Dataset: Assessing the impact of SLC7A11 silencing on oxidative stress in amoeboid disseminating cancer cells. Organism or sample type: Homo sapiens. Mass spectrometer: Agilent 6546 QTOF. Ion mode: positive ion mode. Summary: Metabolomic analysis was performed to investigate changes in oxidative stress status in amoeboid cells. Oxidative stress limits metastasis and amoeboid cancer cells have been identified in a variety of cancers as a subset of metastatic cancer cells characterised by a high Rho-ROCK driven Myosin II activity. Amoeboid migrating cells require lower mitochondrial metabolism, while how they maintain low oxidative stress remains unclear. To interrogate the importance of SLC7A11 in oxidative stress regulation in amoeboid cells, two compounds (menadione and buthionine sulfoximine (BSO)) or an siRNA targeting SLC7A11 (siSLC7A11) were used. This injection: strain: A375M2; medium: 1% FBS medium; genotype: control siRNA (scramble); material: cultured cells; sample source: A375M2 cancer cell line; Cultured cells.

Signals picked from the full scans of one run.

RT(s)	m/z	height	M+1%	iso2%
494	162.021	5.5e3	-	-
494	277.117	5.5e3	-	-
494	1308.384	5.3e3	-	-
495	1297.897	1.8e4	61	17
495	1335.343	1.8e4	-	-
495	239.084	1.4e4	-	-
495	247.074	1.2e4	-	-
495	187.053	8.1e3	-	-
495	433.545	7.5e3	64	-
495	1601.440	7.1e3	119	-
495	257.076	6.5e3	-	-
495	1337.341	6.3e3	-	-
495	130.031	6.3e3	-	-
495	433.666	6.2e3	79	-
495	1321.369	6.1e3	-	-
495	115.001	6.1e3	-	-
495	1317.355	5.6e3	-	-
496	160.022	2.3e4	-	-
496	258.090	2.1e4	-	-
496	128.034	1.9e4	-	-
496	142.031	1.4e4	-	-
496	1513.458	1.4e4	128	-
496	129.065	1.3e4	-	-
496	233.058	1.2e4	-	-
496	410.098	9.0e3	-	-
496	1602.436	8.8e3	46	-
496	156.010	7.7e3	-	-
496	890.246	7.4e3	-	-
496	229.063	6.7e3	-	-
496	1602.930	6.5e3	41	-
496	433.901	6.3e3	-	-
496	433.676	6.1e3	-	-
496	211.070	5.4e3	-	-
497	340.095	1.7e4	26	-
497	433.410	1.3e4	-	-
497	709.937	1.3e4	-	-
497	441.330	9.3e3	-	-
497	231.043	9.0e3	-	-
497	110.059	5.2e3	-	-
497	1601.964	5.2e3	-	-
498	1473.359	2.3e4	71	37
498	1319.375	1.4e4	-	-
498	827.927	1.4e4	78	-
498	709.798	1.2e4	-	-
498	1511.305	1.1e4	77	49
498	827.759	9.5e3	141	-
498	710.084	7.8e3	-	-
498	136.039	7.0e3	-	-
498	160.031	5.7e3	-	-
498	186.067	5.6e3	-	-
498	433.921	5.4e3	-	-
499	230.047	2.0e4	-	-
499	259.074	1.5e4	-	-
499	1336.345	1.1e4	-	-
499	129.995	9.0e3	-	-
499	332.107	8.2e3	-	-
499	185.037	7.5e3	-	-
499	709.654	7.2e3	-	-
499	709.945	6.9e3	-	-
499	710.228	5.9e3	-	-
499	909.237	5.5e3	-	-
499	1404.352	5.3e3	110	-
499	214.041	5.2e3	-	-
500	369.212	2.3e4	30	-
500	160.042	2.0e4	-	-
500	828.086	1.1e4	86	-
500	183.058	9.3e3	-	-
500	621.323	6.3e3	-	-
500	187.061	6.2e3	-	-
500	433.744	5.9e3	-	-
500	1496.339	5.5e3	-	-
501	1063.210	2.0e4	45	40
501	530.189	1.8e4	25	-
501	633.060	1.5e4	25	-
501	144.065	1.0e4	-	-
501	1117.121	5.4e3	-	-
501	1517.329	5.4e3	-	-
501	1239.169	5.3e3	-	-
502	197.989	1.7e4	-	-
502	631.073	1.6e4	50	-
502	1101.152	1.1e4	53	-
502	1085.189	1.0e4	-	-
502	1255.147	8.6e3	-	-
502	860.956	8.2e3	-	-
502	807.042	7.9e3	-	-
502	141.102	7.1e3	-	-
502	1277.118	5.6e3	-	-
502	925.189	5.5e3	-	-
502	809.024	5.3e3	-	-
503	477.100	1.9e4	29	-
503	653.062	1.8e4	24	-
503	669.027	1.7e4	-	-
503	823.009	1.7e4	28	-
503	844.990	1.2e4	-	-
503	684.993	1.1e4	-	-
503	343.000	8.0e3	-	-
503	261.090	7.7e3	-	-
503	493.067	7.2e3	-	-
503	244.062	6.6e3	-	-
503	675.044	6.4e3	-	-
503	829.029	6.3e3	-	-
503	866.969	5.6e3	-	-
503	499.081	5.5e3	-	-
504	321.150	7.9e3	-	-
505	397.304	6.2e3	-	-
506	109.943	9.1e3	-	-
506	295.138	7.8e3	-	-
506	585.372	7.1e3	-	-
506	469.361	5.9e3	-	-
507	428.828	2.7e4	-	-
507	198.940	2.3e4	-	-
507	180.929	2.1e4	-	-
507	298.095	1.7e4	20	-
507	376.892	1.2e4	-	-
507	102.091	8.6e3	-	-
507	123.116	6.3e3	-	-
507	119.035	5.9e3	-	-
507	121.050	5.5e3	-	-
507	235.117	5.2e3	-	-
508	396.885	6.4e3	-	-
508	320.851	5.7e3	-	-
509	993.901	1.1e4	-	-
509	414.840	7.5e3	-	-
509	230.889	7.3e3	-	-
509	176.979	5.8e3	-	-
510	709.933	2.6e4	-	-
510	828.419	2.3e4	-	-
510	710.077	2.1e4	-	-
510	709.790	2.0e4	9	-
510	710.360	1.4e4	-	-
510	136.931	9.9e3	-	-
510	709.649	8.9e3	-	-
510	295.092	8.5e3	-	-
510	158.968	8.3e3	-	-
510	710.504	7.6e3	-	-
510	857.242	7.1e3	101	-
510	102.943	7.1e3	-	-
510	994.099	6.4e3	-	-
510	1028.693	6.0e3	-	-
510	621.443	5.7e3	-	-
510	863.736	5.2e3	84	-
511	827.918	2.7e4	108	-
511	710.218	1.9e4	-	-
511	993.500	1.4e4	-	-
511	828.753	1.1e4	-	-
511	993.699	1.1e4	-	-
511	306.190	1.0e4	-	-
511	993.301	9.4e3	49	-
511	258.881	9.3e3	-	-
511	827.747	9.0e3	-	-
511	397.218	7.2e3	-	-
511	857.417	6.3e3	124	-
511	621.319	6.0e3	-	-
511	218.066	5.9e3	-	-
512	218.939	1.8e4	-	-
512	275.108	1.4e4	18	-
512	302.891	9.7e3	-	-
512	126.936	8.6e3	-	-
512	362.758	7.9e3	-	-
512	857.406	7.2e3	109	-
512	394.851	6.1e3	-	-
512	233.891	6.0e3	-	-
513	246.934	1.7e4	-	-
513	196.916	1.4e4	-	-
513	610.804	8.0e3	-	-
513	224.885	6.2e3	-	-
513	236.909	5.4e3	-	-
514	144.101	2.1e4	-	-
514	298.869	1.6e4	-	-
514	374.903	1.3e4	-	-
514	200.928	8.9e3	-	-
514	278.905	8.7e3	-	-
514	282.892	6.7e3	-	-
514	410.817	5.8e3	-	-
514	374.916	5.2e3	-	-
515	117.930	1.1e4	-	-
515	239.966	8.8e3	-	-
515	372.870	8.7e3	-	-
515	218.910	6.8e3	-	-
516	249.156	1.6e4	29	-
516	155.081	1.5e4	-	-
516	140.950	1.4e4	-	-
516	604.790	9.0e3	-	-
516	227.174	8.4e3	-	-
517	352.338	6.1e3	-	-
518	993.105	8.5e3	-	-
518	924.459	5.4e3	-	-
518	295.127	5.3e3	-	-
518	1031.488	5.2e3	-	-
519	706.653	2.5e4	-	-
519	617.947	2.3e4	-	-
519	988.709	2.2e4	-	-
519	618.073	2.1e4	-	-
519	617.823	2.0e4	62	-
519	852.918	1.9e4	80	-
519	618.197	1.9e4	-	-
519	1023.300	1.5e4	-	-
519	852.752	1.5e4	114	-
519	992.706	1.4e4	-	-
519	987.706	1.4e4	-	-
